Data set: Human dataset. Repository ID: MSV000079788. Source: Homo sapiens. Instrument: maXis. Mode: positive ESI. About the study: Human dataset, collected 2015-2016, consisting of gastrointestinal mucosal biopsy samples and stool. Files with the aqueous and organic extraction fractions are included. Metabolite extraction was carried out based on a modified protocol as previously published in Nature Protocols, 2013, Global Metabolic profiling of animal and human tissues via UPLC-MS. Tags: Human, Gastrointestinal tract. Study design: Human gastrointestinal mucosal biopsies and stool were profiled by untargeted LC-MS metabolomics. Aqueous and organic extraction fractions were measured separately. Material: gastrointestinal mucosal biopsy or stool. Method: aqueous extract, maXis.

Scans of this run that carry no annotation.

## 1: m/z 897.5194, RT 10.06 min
112.9993 (79) 121.0993 (27) 134.9823 (58) 169.0258 (731) 170.0305 (26) 187.0361 (60) 247.2410 (20) 265.2540 (48) 339.2889 (999) 340.2932 (74) 433.2705 (262) 447.2473 (569) 448.2506 (122) 473.2621 (621) 474.2666 (187) 475.2663 (41)

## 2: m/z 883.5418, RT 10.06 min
112.9990 (100) 121.0984 (29) 169.0258 (999) 170.0289 (44) 171.0305 (21) 187.0349 (33) 247.2417 (23) 265.2525 (67) 339.2884 (202) 340.2894 (66) 433.2691 (204) 434.2694 (53) 447.2474 (25) 461.2635 (21) 473.2631 (200) 474.2651 (52)

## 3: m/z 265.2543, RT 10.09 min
102.9257 (66) 118.9210 (255) 122.9132 (99) 136.9309 (238) 145.1170 (72) 146.0692 (72) 150.9469 (999) 154.9421 (90) 168.9579 (783) 181.0448 (67) 186.9672 (165) 204.9787 (226) 206.9758 (133) 210.9618 (76) 212.9871 (84) 224.9807 (95) 225.9515 (72) 230.9931 (79)

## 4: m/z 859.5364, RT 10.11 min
112.9989 (184) 169.0251 (999) 170.0283 (82) 171.0310 (28) 187.0339 (53) 265.2487 (46) 299.2929 (50) 313.2730 (33) 339.2876 (504) 340.2912 (161) 407.2472 (31) 409.2700 (83) 410.2679 (29) 411.2811 (131) 433.2672 (165) 434.2729 (49) 447.2435 (46) 448.2519 (27)

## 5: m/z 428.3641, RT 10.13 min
109.0973 (49) 112.9966 (553) 123.1078 (47) 144.0974 (70) 169.0215 (350) 170.0261 (81) 171.0295 (46) 191.0036 (41) 240.2384 (45) 267.2589 (57) 285.2780 (50) 313.2693 (194) 314.2026 (41) 314.2710 (330) 315.2739 (72) 369.2904 (267) 370.2941 (85) 428.3633 (999)

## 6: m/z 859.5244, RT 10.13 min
112.9967 (162) 169.0225 (999) 170.0255 (62) 187.0325 (66) 265.2466 (55) 297.2737 (39) 299.2840 (34) 313.2675 (32) 339.2828 (466) 340.2852 (145) 341.2847 (23) 407.2485 (27) 409.2633 (64) 411.2760 (65) 433.2622 (191) 434.2672 (40) 447.2364 (35)

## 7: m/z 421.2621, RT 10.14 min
94.9843 (43) 95.0825 (48) 98.9867 (48) 109.1003 (87) 112.9971 (422) 124.0371 (44) 137.1257 (90) 142.0574 (43) 169.0219 (999) 170.0513 (46) 171.0233 (43) 201.1807 (48) 235.2329 (46) 240.9653 (43) 288.2348 (45) 311.2464 (71) 313.2649 (259) 326.1779 (50)

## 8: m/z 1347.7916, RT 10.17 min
169.0258 (220) 170.0279 (27) 339.2895 (277) 340.2927 (48) 433.2713 (258) 434.2752 (60) 447.2469 (406) 448.2501 (84) 451.2792 (26) 473.2629 (999) 474.2659 (266) 475.2688 (83) 489.2289 (21) 939.5046 (57)

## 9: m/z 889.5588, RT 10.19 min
112.9994 (128) 123.1161 (53) 155.0124 (68) 169.0251 (999) 170.0300 (110) 187.0350 (207) 265.2560 (79) 313.2754 (49) 327.2894 (594) 328.2896 (127) 339.2888 (602) 339.3333 (62) 340.2917 (94) 421.2764 (182) 433.2697 (222) 434.2688 (59) 461.2653 (72) 473.2643 (47)

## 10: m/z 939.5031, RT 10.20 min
112.9996 (135) 339.2921 (461) 471.2203 (188) 475.2184 (180) 489.2307 (999) 489.2962 (126) 490.2343 (652) 507.2414 (195) 583.2075 (221) 601.2159 (214) 626.2285 (151) 714.3838 (134) 889.4821 (211) 907.4611 (157) 908.4883 (150) 921.4853 (203) 922.4633 (173) 939.4965 (960)

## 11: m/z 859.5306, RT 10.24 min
111.1145 (28) 112.9979 (165) 169.0238 (999) 170.0260 (58) 187.0328 (79) 247.2357 (24) 265.2469 (35) 297.2730 (34) 299.2886 (36) 339.2844 (572) 340.2864 (166) 341.2898 (30) 409.2658 (87) 410.2666 (34) 411.2809 (96) 433.2646 (176) 434.2646 (29) 447.2416 (23)

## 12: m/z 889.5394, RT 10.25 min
112.9986 (223) 165.1606 (60) 169.0233 (999) 170.0286 (87) 171.0272 (56) 187.0312 (133) 265.2423 (62) 327.2824 (405) 328.2874 (173) 339.2839 (416) 340.2910 (166) 421.2639 (228) 422.2684 (118) 433.2653 (231) 434.2654 (70) 435.2670 (53) 441.2888 (66) 473.2595 (98)

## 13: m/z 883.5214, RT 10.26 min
112.9962 (103) 134.9780 (59) 135.1140 (28) 169.0218 (999) 170.0239 (77) 187.0323 (49) 247.2278 (31) 265.2469 (35) 339.2816 (222) 340.2845 (86) 379.2755 (25) 431.2422 (123) 432.2535 (42) 433.2610 (320) 434.2649 (66) 473.2518 (967) 474.2565 (384) 475.2584 (44)

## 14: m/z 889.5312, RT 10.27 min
112.9977 (217) 169.0224 (999) 170.0246 (100) 187.0325 (153) 265.2510 (54) 313.2557 (98) 327.2810 (540) 328.2873 (120) 339.2819 (740) 340.2858 (239) 341.2804 (60) 421.2614 (219) 422.2633 (72) 433.2626 (256) 441.2891 (188) 447.2186 (78) 473.2503 (128) 474.2580 (67)

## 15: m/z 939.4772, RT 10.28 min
169.0187 (133) 216.0965 (121) 229.1024 (120) 336.9687 (135) 339.2806 (521) 433.2607 (141) 471.1936 (163) 473.2541 (186) 475.2023 (336) 489.2197 (999) 490.2289 (300) 507.2305 (125) 583.1991 (121) 602.2147 (127) 657.2603 (146) 675.2503 (147) 907.4498 (157) 939.4765 (770)

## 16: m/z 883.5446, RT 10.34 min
112.9998 (73) 134.9834 (31) 169.0268 (662) 170.0322 (61) 187.0372 (63) 191.0116 (26) 339.2918 (210) 340.2950 (46) 431.2534 (123) 433.2711 (307) 434.2755 (95) 437.3029 (42) 441.2402 (45) 447.2464 (28) 461.2708 (28) 473.2651 (999) 474.2688 (328) 475.2660 (92)

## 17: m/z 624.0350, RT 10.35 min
393.9716 (26) 413.9791 (25) 455.9893 (21) 475.9948 (35) 477.9914 (53) 540.0075 (131) 558.0178 (47) 622.0319 (999)

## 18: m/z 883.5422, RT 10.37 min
113.0002 (69) 134.9826 (45) 169.0260 (505) 170.0304 (32) 187.0391 (43) 247.2402 (25) 265.2493 (28) 339.2894 (175) 340.2932 (35) 431.2512 (81) 432.2632 (27) 433.2692 (307) 434.2754 (52) 442.2325 (27) 447.2460 (30) 473.2639 (999) 474.2657 (260) 475.2710 (45)

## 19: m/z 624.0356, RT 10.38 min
331.9542 (21) 393.9695 (34) 413.9790 (22) 455.9870 (32) 475.9953 (30) 477.9912 (51) 540.0064 (133) 541.0099 (21) 558.0170 (41) 622.0306 (999) 624.0346 (25)

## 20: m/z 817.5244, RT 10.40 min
109.1006 (58) 112.9988 (228) 169.0244 (999) 170.0270 (81) 171.0301 (27) 221.2218 (46) 239.2307 (33) 297.2713 (78) 299.2929 (86) 300.2977 (28) 339.2797 (37) 340.2918 (31) 409.2684 (158) 410.2722 (117) 411.2809 (173) 411.3518 (35) 412.2858 (35) 461.2732 (43)

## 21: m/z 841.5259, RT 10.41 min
112.9995 (81) 169.0247 (880) 187.0333 (126) 191.0056 (42) 337.2739 (40) 339.2871 (84) 340.2875 (54) 409.2660 (122) 431.2494 (926) 432.2509 (175) 433.2641 (999) 434.2668 (143) 435.2682 (52) 448.5363 (38) 461.2707 (78) 479.5459 (40) 489.2253 (88) 620.5804 (38)

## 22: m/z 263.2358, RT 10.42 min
95.0843 (220) 108.0882 (150) 109.1053 (150) 118.9189 (166) 125.0598 (132) 136.9273 (162) 150.9453 (999) 154.9368 (190) 162.0908 (144) 168.9584 (604) 185.1612 (124) 190.9288 (142) 194.9766 (124) 204.9743 (264) 206.9729 (126) 208.9894 (182) 216.8933 (138) 261.2121 (146)

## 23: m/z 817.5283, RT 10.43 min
97.1010 (30) 109.1011 (23) 112.9994 (220) 135.1170 (29) 137.1314 (30) 169.0253 (999) 170.0325 (48) 177.1130 (24) 221.2234 (36) 297.2766 (75) 299.2937 (45) 311.2904 (26) 313.2758 (32) 335.1650 (44) 409.2677 (145) 411.2839 (72) 459.2833 (38) 461.2611 (83)

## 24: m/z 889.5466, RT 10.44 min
112.9994 (241) 151.1473 (46) 169.0249 (999) 170.0301 (64) 187.0358 (119) 266.2478 (37) 327.2873 (355) 328.2928 (65) 339.2860 (482) 340.2914 (153) 365.3025 (53) 421.2656 (209) 422.2717 (46) 433.2663 (112) 437.3000 (54) 457.2755 (45) 473.2640 (40) 481.2598 (38)

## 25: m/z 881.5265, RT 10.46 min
112.9992 (44) 129.0957 (24) 134.9821 (36) 169.0266 (148) 187.0373 (28) 339.2891 (123) 365.3088 (26) 379.2766 (28) 431.2512 (110) 432.2585 (21) 433.2683 (102) 447.2432 (45) 473.2625 (999) 474.2672 (294) 475.2752 (97)

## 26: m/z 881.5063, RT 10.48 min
112.9969 (67) 134.9793 (71) 169.0225 (224) 265.2503 (23) 328.2981 (26) 339.2812 (90) 340.2847 (22) 341.3054 (27) 379.2733 (30) 431.2458 (113) 432.2473 (41) 433.2596 (102) 447.2388 (79) 455.2375 (44) 471.2307 (27) 473.2535 (999) 474.2555 (272) 475.2606 (98)

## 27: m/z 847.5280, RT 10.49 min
97.0982 (45) 98.1003 (52) 112.9966 (216) 169.0222 (999) 170.0267 (156) 171.0293 (35) 187.0312 (121) 297.2747 (63) 299.2910 (57) 327.2815 (465) 328.2841 (73) 409.2635 (100) 411.2785 (89) 412.2753 (36) 421.2625 (110) 433.2633 (50) 437.2916 (66) 473.2503 (57)

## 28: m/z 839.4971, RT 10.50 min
112.9956 (31) 136.9958 (27) 169.0230 (395) 177.1122 (29) 187.0346 (36) 191.0053 (24) 247.2360 (34) 297.2808 (28) 339.2821 (24) 401.2379 (24) 409.2569 (46) 431.2452 (999) 431.3033 (41) 432.2485 (290) 433.2603 (325) 434.2652 (78) 435.2796 (29) 461.2426 (50)

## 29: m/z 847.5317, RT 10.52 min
109.0998 (28) 112.9974 (198) 169.0225 (999) 170.0255 (68) 187.0328 (159) 253.2415 (32) 299.2882 (56) 327.2829 (363) 328.2860 (77) 409.2657 (64) 410.2723 (41) 411.2752 (70) 412.2801 (44) 421.2621 (142) 422.2668 (42) 431.2348 (32) 433.2609 (36) 437.2922 (65)

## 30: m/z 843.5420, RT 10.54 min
111.1158 (52) 112.9990 (239) 121.1018 (45) 123.1176 (53) 137.1323 (45) 169.0247 (999) 170.0280 (99) 187.0360 (145) 249.2525 (54) 327.2873 (194) 409.2668 (177) 421.2612 (56) 431.2499 (330) 432.2531 (192) 433.2654 (311) 434.2697 (107) 435.2824 (82) 437.3021 (82)
